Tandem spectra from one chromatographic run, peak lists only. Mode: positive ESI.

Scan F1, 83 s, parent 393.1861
[113.128, 3] [183.098, 11] [184.107, 3] [231.173, 4] [233.079, 100] [234.073, 13] [261.126, 2] [362.773, 3] [366.175, 3] [378.172, 2]

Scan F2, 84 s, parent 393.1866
[149.026, 3] [177.105, 3] [183.099, 11] [233.078, 100] [234.085, 23] [235.063, 3] [253.037, 3] [274.117, 3] [316.943, 3] [347.182, 3]

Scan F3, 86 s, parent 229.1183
[113.061, 16] [149.066, 29] [150.065, 16] [151.069, 17] [170.125, 19] [173.096, 17] [183.113, 44] [211.098, 26] [215.011, 14] [229.121, 100]

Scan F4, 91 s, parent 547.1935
[233.076, 18] [337.104, 100] [338.044, 3] [338.113, 21] [339.122, 3]

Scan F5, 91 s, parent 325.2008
[149.136, 11] [199.180, 8] [265.211, 8] [265.238, 10] [265.260, 11] [303.156, 13] [306.160, 11] [307.125, 8] [323.083, 9] [325.196, 100]

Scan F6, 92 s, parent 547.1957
[229.158, 2] [233.079, 16] [336.983, 4] [337.103, 100] [338.109, 22] [339.101, 5]

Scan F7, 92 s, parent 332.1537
[149.017, 12] [149.060, 100] [150.061, 21] [165.052, 11] [171.066, 13] [176.097, 16] [227.219, 14] [285.072, 10] [313.273, 17] [316.136, 13]

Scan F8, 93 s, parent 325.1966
[99.118, 69] [126.978, 90] [179.002, 75] [183.102, 100] [213.076, 68] [235.036, 70] [265.241, 77] [267.105, 73] [269.004, 70] [269.155, 66]

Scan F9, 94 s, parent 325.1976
[99.042, 6] [138.099, 10] [169.053, 8] [181.071, 8] [183.093, 7] [189.033, 8] [265.245, 9] [267.052, 7] [283.029, 7] [325.194, 100]

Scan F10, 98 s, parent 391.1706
[149.027, 5] [181.040, 7] [181.085, 12] [195.074, 5] [233.076, 100] [234.082, 19] [235.035, 6] [265.242, 6] [313.105, 5] [346.854, 5]

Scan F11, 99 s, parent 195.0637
[105.034, 19] [195.062, 100]

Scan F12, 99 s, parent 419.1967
[95.085, 9] [132.104, 9] [175.126, 8] [233.071, 10] [259.094, 9] [261.112, 100] [262.115, 16] [285.080, 10] [321.030, 10] [337.091, 13]

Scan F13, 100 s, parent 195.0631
[191.047, 3] [195.061, 100]

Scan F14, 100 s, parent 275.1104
[110.064, 56] [161.077, 55] [169.095, 100] [185.036, 47] [205.088, 49] [221.037, 52] [230.124, 55] [248.062, 41] [259.094, 43] [259.119, 38]

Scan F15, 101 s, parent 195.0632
[99.041, 11] [177.130, 14] [181.051, 8] [195.062, 100]

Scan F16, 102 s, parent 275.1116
[76.036, 13] [106.036, 14] [188.085, 19] [193.000, 13] [205.103, 15] [217.071, 12] [247.015, 20] [249.080, 13] [257.089, 17] [275.111, 100]

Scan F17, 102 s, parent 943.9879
[335.045, 7] [411.009, 8] [443.043, 12] [453.950, 7] [569.130, 10] [586.296, 7] [610.242, 11] [836.111, 14] [842.343, 8] [943.986, 100]

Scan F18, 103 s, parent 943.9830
[232.959, 10] [243.057, 10] [285.053, 7] [472.083, 8] [546.943, 9] [599.127, 9] [655.096, 10] [663.372, 8] [666.357, 11] [943.992, 100]

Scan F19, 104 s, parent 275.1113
[207.054, 7] [217.104, 6] [246.003, 8] [257.067, 6] [259.088, 8] [266.091, 8] [266.907, 8] [267.046, 7] [273.075, 7] [275.113, 100]

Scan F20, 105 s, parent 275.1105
[144.113, 4] [171.106, 4] [183.181, 3] [194.090, 4] [210.960, 4] [217.112, 4] [239.125, 3] [245.056, 3] [273.072, 3] [275.109, 100]

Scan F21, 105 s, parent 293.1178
[123.013, 28] [136.081, 23] [165.056, 23] [182.078, 23] [199.057, 26] [205.095, 26] [274.086, 22] [275.105, 29] [277.209, 29] [293.120, 100]

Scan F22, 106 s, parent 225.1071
[115.042, 11] [121.111, 10] [143.051, 13] [145.020, 15] [208.074, 10] [223.095, 15] [225.107, 100]

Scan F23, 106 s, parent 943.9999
[115.891, 7] [263.090, 5] [291.061, 7] [331.013, 7] [411.815, 8] [418.868, 11] [509.076, 5] [746.220, 9] [789.345, 7] [944.001, 100]

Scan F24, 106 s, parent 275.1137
[91.060, 8] [95.074, 8] [107.066, 7] [157.094, 7] [167.069, 8] [221.125, 10] [235.087, 7] [273.105, 8] [273.138, 8] [275.110, 100]

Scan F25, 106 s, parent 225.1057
[166.126, 62] [189.152, 68] [191.132, 54] [213.076, 100]

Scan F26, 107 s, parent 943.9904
[241.047, 10] [309.065, 8] [480.465, 8] [519.148, 8] [530.099, 7] [613.552, 13] [622.126, 9] [628.263, 10] [664.360, 7] [943.989, 100]

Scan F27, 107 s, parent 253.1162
[97.037, 60] [123.038, 80] [149.097, 71] [156.050, 96] [191.071, 57] [193.084, 77] [211.136, 64] [214.989, 100] [219.198, 59] [235.093, 91]

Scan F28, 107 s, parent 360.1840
[105.032, 12] [163.075, 100] [176.111, 10] [187.067, 17] [209.072, 10] [231.090, 10] [233.075, 16] [275.119, 11] [277.208, 12] [342.093, 13]

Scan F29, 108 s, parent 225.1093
[95.082, 12] [105.030, 22] [109.094, 8] [127.079, 8] [171.025, 8] [181.072, 8] [182.968, 8] [183.102, 8] [190.140, 7] [225.112, 100]

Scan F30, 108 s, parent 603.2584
[261.078, 8] [261.107, 41] [262.115, 6] [337.096, 8] [365.044, 8] [365.134, 100] [366.105, 10] [366.144, 50] [367.128, 8] [367.156, 12]

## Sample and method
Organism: Homo sapiens
Instrument: maXis
Preparation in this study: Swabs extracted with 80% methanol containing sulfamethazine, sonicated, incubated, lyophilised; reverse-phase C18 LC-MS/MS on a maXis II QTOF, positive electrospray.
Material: skin swab
Extract: 80% methanol
Method: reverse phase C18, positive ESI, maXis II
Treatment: decomposition of donor body outdoors
Clinical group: deceased
Title: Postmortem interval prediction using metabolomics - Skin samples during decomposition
